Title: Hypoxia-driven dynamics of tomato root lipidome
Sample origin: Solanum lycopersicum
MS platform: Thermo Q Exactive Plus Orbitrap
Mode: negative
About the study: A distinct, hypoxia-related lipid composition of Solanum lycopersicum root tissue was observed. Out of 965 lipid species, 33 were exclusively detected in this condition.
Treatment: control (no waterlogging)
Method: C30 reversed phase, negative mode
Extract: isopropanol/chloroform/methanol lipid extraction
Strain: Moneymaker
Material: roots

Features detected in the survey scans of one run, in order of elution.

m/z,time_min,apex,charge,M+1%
158.892,16.74,7.9e4,-,-
704.524,16.76,8.0e4,-,-
112.998,16.79,8.4e4,-,-
956.675,16.82,7.6e5,1,58
738.507,16.82,1.8e5,1,40
768.555,16.90,5.6e5,1,44
712.492,16.90,8.2e4,1,55
930.660,16.93,2.8e5,1,58
521.340,16.93,1.2e5,1,36
783.535,16.95,1.4e5,-,-
730.540,17.01,6.6e5,1,46
513.388,17.01,3.1e5,1,40
112.980,17.01,2.2e5,-,-
597.189,17.01,1.6e5,1,46
784.540,17.01,1.2e5,1,53
703.452,17.03,1.6e5,1,47
158.892,17.03,9.9e4,-,-
749.457,17.03,8.7e4,1,52
119.923,17.03,7.9e4,-,-
115.879,17.06,1.0e5,-,-
844.608,17.09,3.5e5,1,45
987.627,17.09,2.4e5,1,70
115.915,17.09,1.0e5,-,-
953.527,17.11,8.0e4,1,85
641.494,17.14,2.4e5,1,51
738.551,17.14,1.4e5,1,39
158.969,17.14,9.1e4,-,-
159.039,17.17,1.0e5,-,-
832.608,17.19,4.6e5,1,54
856.607,17.19,2.5e5,1,52
756.555,17.19,2.0e5,1,50
613.441,17.22,1.9e5,1,53
801.574,17.25,1.8e5,1,53
794.571,17.25,1.4e5,1,50
551.199,17.25,8.0e4,-,-
182.988,17.27,1.5e5,-,-
127.039,17.27,1.0e5,-,-
899.663,17.30,1.1e5,1,63
130.928,17.33,3.1e5,-,-
814.561,17.35,2.1e5,1,48
115.915,17.35,1.1e5,-,-
113.925,17.38,8.1e5,-,-
145.930,17.38,4.2e5,-,-
112.945,17.38,1.8e5,-,-
100.925,17.44,4.8e5,1,8
115.879,17.44,1.1e5,-,-
158.910,17.44,1.0e5,-,-
827.591,17.44,9.0e4,1,46
133.922,17.46,7.7e5,-,-
789.489,17.46,3.6e5,1,58
625.499,17.46,1.7e5,1,40
158.981,17.46,1.2e5,-,-
115.924,17.46,1.1e5,-,-
112.998,17.46,1.0e5,-,-
116.931,17.46,8.6e4,-,-
579.479,17.46,8.1e4,-,-
857.475,17.46,8.1e4,-,-
114.933,17.49,5.5e5,-,-
130.928,17.49,3.0e5,-,-
303.899,17.49,2.4e5,-,-
844.608,17.49,1.5e5,1,53
131.914,17.52,2.6e5,-,-
115.915,17.54,9.9e4,-,-
112.981,17.57,1.7e5,-,-
116.924,17.57,9.7e4,-,-
113.023,17.60,2.6e5,-,-
199.850,17.60,2.2e5,-,-
160.934,17.60,1.2e5,-,-
115.960,17.60,1.1e5,-,-
115.924,17.60,1.1e5,-,-
189.920,17.62,5.7e5,-,-
101.940,17.62,1.2e5,-,-
134.926,17.62,9.4e4,-,-
130.928,17.65,3.0e5,-,-
798.566,17.65,1.1e5,1,55
756.555,17.68,4.1e5,1,45
112.945,17.68,1.9e5,-,-
471.384,17.68,1.9e5,1,34
128.927,17.68,1.7e5,-,-
115.879,17.68,1.1e5,-,-
856.598,17.68,1.1e5,1,56
158.909,17.68,1.0e5,-,-
613.441,17.73,2.0e5,1,51
133.922,17.76,6.9e5,-,-
100.925,17.78,4.5e5,-,-
206.972,17.78,1.3e5,-,-
115.915,17.78,1.1e5,-,-
239.059,17.78,9.4e4,-,-
744.555,17.81,1.0e5,1,48
127.039,17.86,1.1e5,-,-
827.590,17.89,2.1e5,1,58
112.980,17.94,1.9e5,-,-
832.608,17.97,4.0e5,1,44
991.658,18.00,1.1e5,1,48
815.590,18.02,1.2e5,1,46
159.041,18.02,1.0e5,-,-
117.918,18.05,5.2e5,-,-
756.555,18.05,2.6e5,1,39
160.978,18.05,2.4e5,-,-
722.555,18.05,1.4e5,1,46
112.998,18.05,1.1e5,-,-
116.924,18.05,1.0e5,-,-
654.567,18.08,2.2e5,1,30
158.981,18.08,1.3e5,-,-
114.933,18.11,6.5e5,-,-
118.923,18.11,5.5e5,-,-
134.921,18.11,2.1e5,-,-
133.922,18.13,7.5e5,-,-
248.960,18.13,2.3e5,-,-
342.855,18.13,2.2e5,-,-
341.857,18.13,2.0e5,-,-
256.906,18.13,1.6e5,-,-
115.915,18.13,1.2e5,-,-
144.959,18.13,9.0e4,-,-
146.938,18.13,8.2e4,-,-
144.916,18.13,7.9e4,-,-
974.624,18.16,5.8e5,1,60
136.890,18.16,5.8e5,-,-
130.928,18.16,3.9e5,-,-
681.512,18.16,2.3e5,1,47
928.635,18.16,2.2e5,1,68
135.894,18.16,2.0e5,-,-
637.505,18.16,1.3e5,-,-
261.914,18.16,1.2e5,-,-
814.640,18.16,1.2e5,1,49
793.520,18.16,1.1e5,-,-
170.832,18.16,1.0e5,-,-
280.898,18.16,9.0e4,-,-
736.423,18.16,8.9e4,1,68
159.039,18.19,1.2e5,-,-
104.172,18.19,1.1e5,-,-
115.923,18.19,1.1e5,-,-
132.899,18.19,1.0e5,-,-
549.468,18.19,8.3e4,-,-
855.536,18.21,1.2e5,1,64
115.916,18.21,1.2e5,-,-
293.176,18.24,4.6e5,1,23
809.530,18.24,2.4e5,1,57
829.520,18.24,1.9e5,1,65
783.514,18.27,2.9e5,1,59
176.912,18.29,4.1e5,-,-
714.508,18.32,4.2e5,1,51
840.575,18.32,1.2e5,1,68
798.556,18.35,1.0e5,1,57
752.567,18.35,1.0e5,-,-
160.934,18.37,1.0e5,-,-
112.988,18.40,1.8e5,-,-
870.623,18.40,9.9e4,1,51
115.961,18.40,8.8e4,-,-
527.404,18.43,2.7e5,1,37
112.946,18.43,1.9e5,-,-
114.933,18.48,5.8e5,-,-
158.968,18.48,1.3e5,-,-
158.981,18.48,1.2e5,-,-
725.519,18.51,4.6e5,1,46
771.509,18.51,2.8e5,1,47
112.980,18.51,2.1e5,-,-
115.960,18.51,1.1e5,-,-
159.040,18.51,1.1e5,-,-
911.714,18.51,1.1e5,1,55
647.503,18.51,8.1e4,-,-
102.931,18.53,1.8e5,-,-
842.591,18.53,1.6e5,1,37
727.488,18.53,1.2e5,1,33
744.555,18.53,9.1e4,1,41
747.546,18.56,6.1e5,1,38
701.472,18.59,1.3e5,1,45
803.625,18.59,7.9e4,1,57
627.457,18.62,8.8e4,1,57
113.023,18.64,2.7e5,-,-
248.960,18.67,1.5e5,-,-
112.998,18.67,9.4e4,-,-
158.968,18.72,1.0e5,-,-
158.892,18.72,8.2e4,-,-
844.652,18.75,2.5e5,1,60
129.054,18.78,1.9e5,-,-
609.558,18.80,3.1e5,1,44
723.535,18.80,1.2e5,1,49
115.924,18.83,1.2e5,-,-
113.988,18.86,7.2e5,-,-
114.933,18.86,6.0e5,-,-
158.981,18.86,1.3e5,-,-
112.998,18.86,9.3e4,-,-
116.931,18.86,8.8e4,-,-
874.663,18.88,3.7e5,1,51
226.978,18.88,3.4e5,-,-
113.925,18.91,8.9e5,-,-
133.922,18.91,7.8e5,-,-
100.925,18.91,4.9e5,-,-
280.898,18.91,8.1e4,-,-
112.980,18.94,2.2e5,-,-
113.024,18.94,1.3e5,-,-
115.915,18.94,1.2e5,-,-
782.571,18.96,4.1e5,1,45
340.860,18.96,8.1e4,-,-
627.457,19.02,6.4e5,1,39
673.463,19.02,1.3e5,1,54
115.915,19.02,1.2e5,-,-
115.960,19.02,1.1e5,-,-
160.990,19.04,1.2e5,-,-
